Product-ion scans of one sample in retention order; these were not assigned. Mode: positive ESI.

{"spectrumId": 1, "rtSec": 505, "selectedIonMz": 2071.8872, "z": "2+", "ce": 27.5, "ms2": [[378.5160, 6], [461.5758, 6], [543.5062, 7], [549.1393, 6], [645.4873, 100], [646.4955, 26], [711.2731, 8], [731.1454, 8], [769.4808, 67], [770.4835, 23], [828.5497, 71], [829.5610, 23], [1436.2567, 8], [2117.2192, 8], [2800.5598, 11], [3253.7031, 11]]}

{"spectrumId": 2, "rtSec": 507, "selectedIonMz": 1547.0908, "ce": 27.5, "ms2": [[166.1819, 5], [167.1007, 5], [184.0738, 100], [347.4444, 6], [361.5117, 7], [406.2509, 7], [621.8953, 8], [662.3174, 8], [844.3945, 8], [1236.6616, 8]]}

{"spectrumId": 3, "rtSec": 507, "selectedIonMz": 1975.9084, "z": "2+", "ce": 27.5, "ms2": [[542.4932, 23], [550.3323, 5], [623.5042, 10], [624.5093, 4], [645.4868, 100], [646.4911, 37], [647.4963, 9], [666.4852, 41], [667.4924, 17], [725.5562, 26], [726.5651, 11], [769.4811, 72], [770.4831, 28], [806.5735, 38], [807.5775, 19], [820.5905, 6], [828.5543, 91], [828.7133, 6], [829.5585, 39], [830.5571, 11], [1635.1140, 9], [2953.7021, 5]]}

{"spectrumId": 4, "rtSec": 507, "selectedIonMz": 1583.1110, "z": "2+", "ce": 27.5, "ms2": [[542.4931, 40], [543.4970, 7], [623.5088, 9], [624.5096, 5], [645.4874, 100], [646.4922, 22], [666.4862, 48], [667.4901, 10], [725.5578, 28], [726.5645, 5], [769.4814, 64], [770.4801, 13], [828.5537, 60], [829.5599, 14]]}

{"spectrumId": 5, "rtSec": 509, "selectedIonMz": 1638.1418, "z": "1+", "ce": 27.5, "ms2": [[184.0740, 100]]}

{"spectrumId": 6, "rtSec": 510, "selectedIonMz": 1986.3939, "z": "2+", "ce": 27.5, "ms2": [[542.4916, 27], [543.4979, 5], [623.5059, 8], [645.4877, 100], [646.4907, 28], [666.4862, 37], [667.4896, 9], [725.5576, 23], [726.5649, 6], [769.4810, 68], [770.4857, 16], [828.5543, 74], [829.5566, 30]]}

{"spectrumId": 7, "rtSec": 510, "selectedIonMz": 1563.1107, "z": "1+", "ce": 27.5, "ms2": [[184.0739, 100], [185.0766, 5]]}

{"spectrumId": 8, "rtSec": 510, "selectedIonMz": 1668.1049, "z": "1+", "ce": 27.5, "ms2": [[124.9998, 4], [184.0739, 100], [185.0765, 8], [645.4892, 10]]}

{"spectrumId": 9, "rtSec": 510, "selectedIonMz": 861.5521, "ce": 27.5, "ms2": [[68.0593, 25], [91.9516, 100], [184.0738, 85], [313.2746, 32], [699.9286, 34]]}

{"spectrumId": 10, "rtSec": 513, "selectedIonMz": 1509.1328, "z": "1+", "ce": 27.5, "ms2": [[184.0740, 100]]}

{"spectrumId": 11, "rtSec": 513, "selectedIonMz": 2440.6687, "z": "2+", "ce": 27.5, "ms2": [[338.1109, 8], [497.6952, 7], [645.4888, 100], [646.4940, 20], [666.4847, 10], [671.5080, 10], [769.4801, 73], [770.4788, 16], [828.5552, 90], [829.5591, 24], [854.5844, 12], [1097.8080, 9]]}

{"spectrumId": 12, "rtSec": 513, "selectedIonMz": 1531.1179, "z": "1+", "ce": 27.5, "ms2": [[146.9821, 32], [184.0746, 7], [198.0900, 8], [202.1439, 5], [398.0600, 5], [507.9319, 8], [508.0072, 5], [542.4929, 100], [543.4943, 47], [623.5079, 8], [645.4870, 56], [646.4913, 38], [666.4846, 65], [667.4876, 40], [725.5560, 17], [726.5553, 17], [769.4841, 19], [770.4778, 14], [828.5453, 11], [936.1368, 5], [972.0454, 5], [1276.7125, 6]]}

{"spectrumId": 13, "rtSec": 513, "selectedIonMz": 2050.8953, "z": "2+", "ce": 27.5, "ms2": [[513.2404, 4], [623.5018, 12], [645.3821, 5], [645.4877, 100], [646.4893, 27], [647.4995, 4], [671.5031, 34], [672.5050, 10], [701.5609, 4], [769.4811, 72], [770.4861, 24], [795.4997, 17], [796.5041, 9], [828.5530, 77], [829.5582, 22], [854.5686, 22], [855.5718, 7]]}

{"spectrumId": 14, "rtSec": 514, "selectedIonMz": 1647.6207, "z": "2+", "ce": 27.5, "ms2": [[513.2408, 4], [623.5058, 9], [645.4875, 100], [646.4889, 20], [671.5016, 38], [672.5074, 10], [701.5591, 4], [769.4820, 60], [770.4779, 12], [795.4991, 25], [796.4996, 5], [828.5532, 58], [829.5667, 12], [854.5706, 20], [855.5681, 7]]}

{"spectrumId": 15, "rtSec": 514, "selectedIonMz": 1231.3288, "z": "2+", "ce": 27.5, "ms2": [[623.5045, 11], [645.4874, 100], [646.4897, 29], [647.4956, 4], [701.5584, 5], [769.4795, 50], [770.4841, 16], [828.5554, 39], [829.5561, 16]]}

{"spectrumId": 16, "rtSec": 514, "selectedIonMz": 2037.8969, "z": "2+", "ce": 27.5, "ms2": [[535.0765, 5], [607.7000, 5], [645.4868, 100], [646.4901, 26], [671.5068, 12], [701.5594, 7], [760.6387, 8], [769.4794, 66], [770.4843, 16], [828.5549, 75], [829.5582, 27], [830.5703, 7], [854.5697, 10], [988.7636, 5], [1079.4812, 5], [1634.1110, 8], [2003.1718, 7], [2026.5059, 6], [2418.4619, 6], [2515.3965, 7], [3712.4773, 6]]}

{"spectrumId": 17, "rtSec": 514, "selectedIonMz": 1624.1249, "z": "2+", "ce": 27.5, "ms2": [[223.2714, 10], [365.5719, 10], [492.7065, 12], [508.1493, 17], [550.3372, 12], [609.4869, 15], [645.4863, 100], [646.4929, 54], [671.5095, 27], [769.4847, 48], [770.4859, 28], [795.4996, 19], [828.5594, 57], [829.5646, 33], [854.5779, 17], [1103.7327, 17], [1347.2368, 16], [1428.1453, 14], [1598.7504, 15]]}

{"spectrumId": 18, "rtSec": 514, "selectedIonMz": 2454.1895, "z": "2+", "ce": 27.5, "ms2": [[623.5092, 8], [645.4885, 100], [646.4871, 25], [660.1049, 7], [671.4983, 30], [672.5067, 14], [769.4783, 65], [770.4801, 25], [771.4928, 9], [795.4955, 19], [796.5162, 8], [828.5551, 84], [829.5589, 29], [854.5724, 24], [855.5770, 15], [925.0655, 8], [3731.6624, 10], [3828.6072, 10], [4268.9634, 12]]}

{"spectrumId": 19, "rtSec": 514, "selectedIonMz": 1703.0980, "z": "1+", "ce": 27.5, "ms2": [[117.0842, 6], [125.4248, 6], [146.9817, 34], [171.4182, 8], [198.0895, 13], [216.1976, 9], [236.4641, 9], [488.7408, 11], [508.0372, 23], [573.2455, 14], [645.4875, 100], [646.4891, 48], [671.5076, 14], [711.1948, 12], [736.2782, 13], [769.4822, 33], [828.5563, 31], [829.5666, 16], [903.0682, 13], [915.2094, 15]]}

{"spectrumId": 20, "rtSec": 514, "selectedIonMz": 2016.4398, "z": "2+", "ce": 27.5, "ms2": [[308.3958, 9], [458.0094, 9], [542.4893, 9], [577.5684, 27], [578.5738, 14], [645.4864, 77], [646.4955, 30], [666.4845, 17], [671.5059, 33], [701.5593, 29], [725.5547, 13], [760.6373, 18], [769.4792, 67], [770.4758, 12], [795.5046, 24], [796.5074, 13], [828.5559, 100], [829.5605, 27], [854.5781, 24], [1182.8981, 11], [1198.5454, 12], [2048.4041, 12]]}

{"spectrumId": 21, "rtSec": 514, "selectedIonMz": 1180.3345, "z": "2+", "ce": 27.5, "ms2": [[231.4799, 5], [251.8162, 5], [291.0291, 5], [331.0789, 5], [424.7021, 7], [542.4921, 75], [543.4963, 14], [552.6962, 6], [577.5638, 8], [645.4870, 100], [646.4919, 29], [666.4854, 60], [667.4908, 22], [701.5507, 8], [725.5595, 37], [726.5533, 7], [769.4814, 55], [770.4935, 10], [828.5566, 36], [829.5532, 12], [1611.3824, 8]]}

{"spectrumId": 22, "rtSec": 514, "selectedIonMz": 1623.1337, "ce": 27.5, "ms2": [[146.9818, 41], [184.0741, 100], [259.3069, 11], [426.5558, 14], [452.5214, 13], [542.4890, 14], [645.4820, 98], [646.4936, 32], [671.5027, 29], [672.5073, 22], [769.4845, 37], [795.4993, 20], [828.5446, 31], [931.9201, 16]]}

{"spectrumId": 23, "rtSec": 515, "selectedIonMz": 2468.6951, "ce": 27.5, "ms2": [[171.5073, 4], [184.0738, 15], [189.3513, 5], [198.0888, 16], [244.3139, 6], [262.3990, 6], [645.4894, 100], [646.4905, 60], [647.4973, 16], [671.5035, 51], [672.5085, 20], [769.4822, 40], [770.4822, 36], [795.4993, 15], [796.4919, 9], [828.5535, 30], [829.5621, 21], [854.5746, 17], [855.5773, 20], [1287.2147, 9]]}

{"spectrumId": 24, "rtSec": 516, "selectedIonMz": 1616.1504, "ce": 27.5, "ms2": [[184.0740, 100], [185.0774, 13], [186.0780, 4], [577.5651, 4], [671.5014, 4]]}

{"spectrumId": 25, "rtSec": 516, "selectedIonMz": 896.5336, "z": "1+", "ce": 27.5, "ms2": [[86.0966, 29], [91.9486, 6], [146.9822, 45], [513.2412, 4], [623.5039, 11], [645.3800, 4], [645.4874, 100], [769.4813, 33], [828.5549, 11]]}

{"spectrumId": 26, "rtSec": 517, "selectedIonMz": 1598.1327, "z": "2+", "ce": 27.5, "ms2": [[542.4930, 33], [577.5675, 32], [609.4877, 30], [627.0309, 22], [645.4885, 100], [646.4927, 26], [666.4896, 46], [667.5010, 27], [671.5065, 35], [672.5015, 20], [701.5546, 37], [703.5831, 20], [711.4899, 23], [725.5694, 23], [769.4877, 68], [770.4910, 21], [792.5688, 32], [806.5800, 35], [828.5616, 67], [829.5605, 39], [1915.1354, 24], [2588.8044, 28]]}

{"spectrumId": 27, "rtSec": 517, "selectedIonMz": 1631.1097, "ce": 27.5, "ms2": [[125.0004, 4], [146.9820, 8], [184.0740, 100], [185.0764, 5], [491.5982, 4], [507.5724, 7], [578.5644, 5], [614.1733, 4], [645.4875, 12], [646.4937, 8], [671.5020, 12], [672.5002, 5], [746.2509, 5], [769.4900, 6], [828.5674, 6]]}

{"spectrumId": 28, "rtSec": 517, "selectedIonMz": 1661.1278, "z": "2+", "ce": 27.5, "ms2": [[513.2411, 7], [577.5684, 5], [623.5018, 8], [645.4874, 98], [646.4905, 48], [649.5237, 7], [671.5031, 100], [672.5072, 57], [701.5593, 6], [702.5637, 4], [760.6317, 4], [769.4798, 56], [770.4830, 34], [795.4953, 51], [796.4990, 35], [828.5565, 41], [829.5593, 35], [854.5695, 43], [855.5742, 39]]}

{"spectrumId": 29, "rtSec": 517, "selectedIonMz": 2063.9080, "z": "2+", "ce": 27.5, "ms2": [[453.6458, 10], [577.5633, 15], [623.5044, 19], [645.4866, 100], [646.4927, 21], [647.4918, 13], [671.5043, 81], [672.5116, 18], [701.5575, 21], [760.6407, 22], [769.4785, 70], [770.4885, 12], [795.4974, 57], [796.4991, 10], [828.5544, 71], [829.5593, 31], [854.5704, 66], [855.5834, 20], [1132.0531, 12], [1250.9899, 12], [1922.5369, 11], [2669.3647, 14]]}

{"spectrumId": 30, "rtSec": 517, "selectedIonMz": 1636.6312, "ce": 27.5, "ms2": [[146.9823, 37], [184.0741, 42], [198.0896, 8], [577.5668, 10], [578.5693, 8], [621.4880, 13], [623.5107, 7], [624.5126, 11], [645.4867, 93], [645.5892, 7], [646.4906, 100], [647.4932, 42], [671.5025, 32], [672.5126, 10], [769.4872, 24], [770.4852, 31], [771.4854, 17], [795.4926, 5], [828.5585, 17], [829.5585, 14], [830.5687, 11], [1064.0853, 5]]}

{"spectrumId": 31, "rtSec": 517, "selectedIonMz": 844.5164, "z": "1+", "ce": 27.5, "ms2": [[86.0967, 95], [89.1017, 10], [91.9473, 21], [91.9533, 41], [106.9228, 11], [134.8895, 12], [162.9564, 100], [184.0737, 79], [337.7072, 14], [420.4387, 13], [439.7129, 17], [785.4520, 21]]}

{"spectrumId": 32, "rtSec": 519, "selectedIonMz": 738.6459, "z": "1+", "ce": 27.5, "ms2": [[184.0741, 100]]}

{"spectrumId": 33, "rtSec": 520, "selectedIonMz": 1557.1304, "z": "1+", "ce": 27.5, "ms2": [[127.7274, 9], [146.9824, 23], [154.8698, 11], [184.0741, 67], [308.1693, 14], [344.4893, 14], [352.0221, 14], [416.9120, 17], [461.5641, 16], [485.9213, 17], [538.6708, 17], [542.4885, 100], [577.5673, 20], [666.4885, 81], [671.5109, 66], [701.5648, 23], [725.5636, 38], [769.7496, 19]]}

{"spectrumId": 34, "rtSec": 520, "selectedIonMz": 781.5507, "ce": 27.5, "ms2": [[86.0968, 4], [91.9523, 12], [184.0739, 100], [185.0775, 10]]}

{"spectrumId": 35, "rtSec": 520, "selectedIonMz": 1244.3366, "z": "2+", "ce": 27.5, "ms2": [[182.9313, 6], [230.8721, 7], [367.5875, 8], [400.2545, 12], [535.5527, 9], [577.5696, 24], [645.4870, 100], [671.5029, 64], [701.5584, 20], [760.6240, 13], [769.4833, 45], [778.8673, 10], [795.4973, 18], [828.5558, 30], [854.5837, 16], [1144.0582, 11], [1254.4749, 12], [1621.7775, 13]]}

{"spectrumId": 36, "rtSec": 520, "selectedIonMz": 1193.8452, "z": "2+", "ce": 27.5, "ms2": [[542.4949, 88], [577.5634, 48], [645.4874, 100], [646.4977, 28], [648.9780, 39], [666.4866, 90], [667.4964, 30], [671.5031, 46], [701.5563, 58], [702.5637, 50], [1114.7119, 36], [2185.2354, 36]]}

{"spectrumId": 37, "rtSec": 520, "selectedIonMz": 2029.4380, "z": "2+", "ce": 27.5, "ms2": [[295.6188, 30], [405.1850, 37], [417.2986, 34], [492.0979, 44], [577.5656, 100], [645.4884, 46], [646.4921, 70], [701.5664, 63], [760.6362, 58], [769.4893, 60], [795.4974, 87], [828.5634, 48], [854.5684, 61], [1101.3713, 50]]}

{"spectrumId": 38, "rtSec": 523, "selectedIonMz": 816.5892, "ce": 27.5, "ms2": [[73.9179, 4], [86.0968, 19], [91.9516, 41], [121.9323, 5], [141.9598, 5], [146.9824, 17], [181.9889, 5], [184.0740, 100], [210.1306, 5], [303.9750, 6], [633.4877, 17]]}

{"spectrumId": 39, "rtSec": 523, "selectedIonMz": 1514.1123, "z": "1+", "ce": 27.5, "ms2": [[184.0739, 100]]}

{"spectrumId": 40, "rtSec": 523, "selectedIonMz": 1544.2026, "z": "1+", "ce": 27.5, "ms2": [[146.9817, 12], [184.0740, 100], [577.5613, 21], [578.5698, 20], [621.4928, 11], [622.4907, 11], [701.5601, 18], [702.5657, 14], [745.4772, 8], [746.4841, 7], [760.6254, 6], [761.6445, 5], [1298.1946, 5]]}

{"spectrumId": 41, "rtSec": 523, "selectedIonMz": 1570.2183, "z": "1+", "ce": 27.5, "ms2": [[146.9817, 7], [184.0739, 100], [621.4926, 13], [622.4922, 9]]}

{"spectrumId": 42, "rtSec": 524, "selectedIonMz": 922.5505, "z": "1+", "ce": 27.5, "ms2": [[86.0968, 28], [91.9477, 39], [91.9539, 88], [111.9304, 17], [121.0051, 13], [146.9820, 33], [182.9375, 15], [225.1310, 14], [309.2770, 28], [671.5001, 100], [795.4775, 27]]}

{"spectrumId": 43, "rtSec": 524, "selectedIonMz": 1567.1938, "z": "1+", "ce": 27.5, "ms2": [[184.0739, 100], [185.0774, 15], [186.0784, 5]]}

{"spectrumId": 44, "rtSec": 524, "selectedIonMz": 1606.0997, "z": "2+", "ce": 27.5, "ms2": [[245.7597, 17], [454.6354, 17], [502.0793, 18], [504.1387, 19], [621.4894, 100], [622.4957, 35], [745.4843, 40], [782.5760, 63], [804.5550, 56], [805.5558, 36], [971.6803, 22], [1122.2599, 23], [1586.5011, 25]]}

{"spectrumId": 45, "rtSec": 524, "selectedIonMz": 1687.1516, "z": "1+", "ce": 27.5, "ms2": [[146.9824, 51], [162.5191, 32], [605.9840, 53], [621.4862, 78], [671.5049, 100], [673.0339, 55], [1565.5657, 66]]}

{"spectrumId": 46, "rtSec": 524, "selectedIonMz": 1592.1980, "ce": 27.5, "ms2": [[184.0739, 100], [185.0777, 13], [621.4871, 9], [622.4891, 8], [745.4823, 5]]}

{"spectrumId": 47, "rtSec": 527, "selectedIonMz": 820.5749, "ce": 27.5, "ms2": [[86.0967, 10], [91.9523, 8], [162.9563, 9], [184.0740, 100]]}

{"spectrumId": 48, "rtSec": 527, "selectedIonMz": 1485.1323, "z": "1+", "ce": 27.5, "ms2": [[184.0738, 100], [949.3737, 4]]}

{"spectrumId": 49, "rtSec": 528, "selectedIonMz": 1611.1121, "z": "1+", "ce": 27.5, "ms2": [[115.9069, 31], [133.6362, 32], [153.8601, 39], [167.5184, 49], [184.0750, 100], [205.2184, 43], [239.2953, 46], [507.0979, 75], [621.4882, 89], [622.4894, 92], [896.9210, 78]]}

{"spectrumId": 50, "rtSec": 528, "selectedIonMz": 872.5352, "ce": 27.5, "ms2": [[86.0966, 56], [91.9485, 53], [91.9545, 38], [146.9819, 57], [198.1495, 25], [248.7216, 21], [621.4894, 100]]}

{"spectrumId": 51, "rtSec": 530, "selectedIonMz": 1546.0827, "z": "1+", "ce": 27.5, "ms2": [[184.0739, 100], [185.0774, 6]]}

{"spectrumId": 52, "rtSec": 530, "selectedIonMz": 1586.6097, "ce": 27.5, "ms2": [[146.9822, 21], [198.0895, 4], [313.2742, 5], [599.5041, 9], [621.4871, 100], [622.4902, 14], [745.4800, 35], [746.4832, 5], [804.5541, 27]]}

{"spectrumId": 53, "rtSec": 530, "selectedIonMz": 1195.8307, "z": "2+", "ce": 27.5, "ms2": [[313.2747, 7], [599.5070, 6], [621.4871, 100], [622.4891, 33], [745.4803, 45], [746.4840, 16], [804.5532, 43], [805.5530, 14]]}

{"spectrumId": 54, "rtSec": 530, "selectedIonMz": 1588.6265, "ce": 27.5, "ms2": [[146.9823, 7], [184.0739, 100], [621.4872, 16], [622.4902, 16], [623.4932, 6], [745.4829, 5], [746.4836, 6], [806.5649, 4]]}

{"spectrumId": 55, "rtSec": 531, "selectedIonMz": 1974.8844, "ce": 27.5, "ms2": [[143.6435, 5], [151.7192, 5], [184.0738, 100], [195.1057, 6], [198.0898, 23], [252.0817, 7], [255.7822, 7], [273.5397, 6], [478.3318, 36], [526.3323, 46], [527.3365, 13], [599.3928, 8], [599.5009, 8], [621.4920, 9], [778.6960, 10], [801.5477, 13], [820.5160, 14], [868.5342, 11], [1124.7983, 10], [1284.4401, 10]]}

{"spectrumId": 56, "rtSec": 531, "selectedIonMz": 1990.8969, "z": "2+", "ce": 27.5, "ms2": [[489.2420, 6], [599.5093, 7], [621.4874, 100], [622.4918, 30], [647.5050, 26], [648.5089, 7], [745.4790, 62], [746.4819, 20], [771.4943, 15], [804.5527, 83], [805.5586, 24], [830.5669, 20], [831.5757, 6], [1573.0977, 4]]}

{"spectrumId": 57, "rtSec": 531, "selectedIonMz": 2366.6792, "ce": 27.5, "ms2": [[184.0738, 100], [198.0888, 17], [343.4296, 5], [478.3324, 21], [487.4514, 4], [526.3318, 16], [527.3324, 6], [538.2291, 4], [599.5029, 5], [621.4879, 30], [622.4920, 9], [632.4034, 5], [745.4762, 14], [746.4839, 6], [782.5742, 9], [801.5515, 6], [804.5576, 16], [820.5251, 10], [1193.3312, 7], [2273.5928, 6]]}

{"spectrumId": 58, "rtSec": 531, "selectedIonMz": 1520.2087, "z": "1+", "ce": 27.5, "ms2": [[184.0740, 100], [809.3498, 5], [816.8922, 4], [910.1725, 4]]}

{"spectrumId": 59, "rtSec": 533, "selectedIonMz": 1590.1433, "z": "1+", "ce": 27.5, "ms2": [[184.0739, 100], [185.0774, 5]]}

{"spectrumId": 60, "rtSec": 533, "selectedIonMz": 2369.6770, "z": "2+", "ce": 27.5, "ms2": [[599.5040, 7], [621.4874, 96], [622.4902, 40], [623.4875, 6], [745.4805, 61], [746.4833, 28], [747.4849, 5], [782.5709, 5], [804.5538, 100], [805.5568, 49], [806.5610, 10], [1586.1243, 6], [1587.1257, 7]]}

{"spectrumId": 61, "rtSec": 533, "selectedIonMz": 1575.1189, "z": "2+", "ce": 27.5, "ms2": [[313.2744, 6], [478.3317, 9], [526.3322, 18], [599.5082, 8], [600.5117, 4], [621.4874, 100], [622.4898, 37], [745.4816, 57], [746.4812, 29], [782.5731, 35], [783.5753, 21], [804.5524, 69], [804.6957, 4], [805.5557, 34], [1184.8344, 5]]}

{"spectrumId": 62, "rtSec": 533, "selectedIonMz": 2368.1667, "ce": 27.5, "ms2": [[184.0739, 48], [198.0898, 11], [313.2748, 4], [599.5054, 11], [621.4872, 100], [622.4922, 13], [745.4786, 45], [746.4838, 6], [804.5526, 46], [805.5536, 7]]}

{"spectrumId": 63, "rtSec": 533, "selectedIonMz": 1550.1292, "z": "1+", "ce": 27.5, "ms2": [[184.0739, 100]]}

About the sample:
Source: Mus musculus
Acquired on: Thermo Q Exactive Orbitrap
Study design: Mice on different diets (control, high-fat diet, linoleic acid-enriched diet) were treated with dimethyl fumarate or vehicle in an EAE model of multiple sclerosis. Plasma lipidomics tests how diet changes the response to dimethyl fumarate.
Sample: medium: control diet; treatment: vehicle; material: blood plasma; sample source: Plasma; diet: ctrl
Dataset: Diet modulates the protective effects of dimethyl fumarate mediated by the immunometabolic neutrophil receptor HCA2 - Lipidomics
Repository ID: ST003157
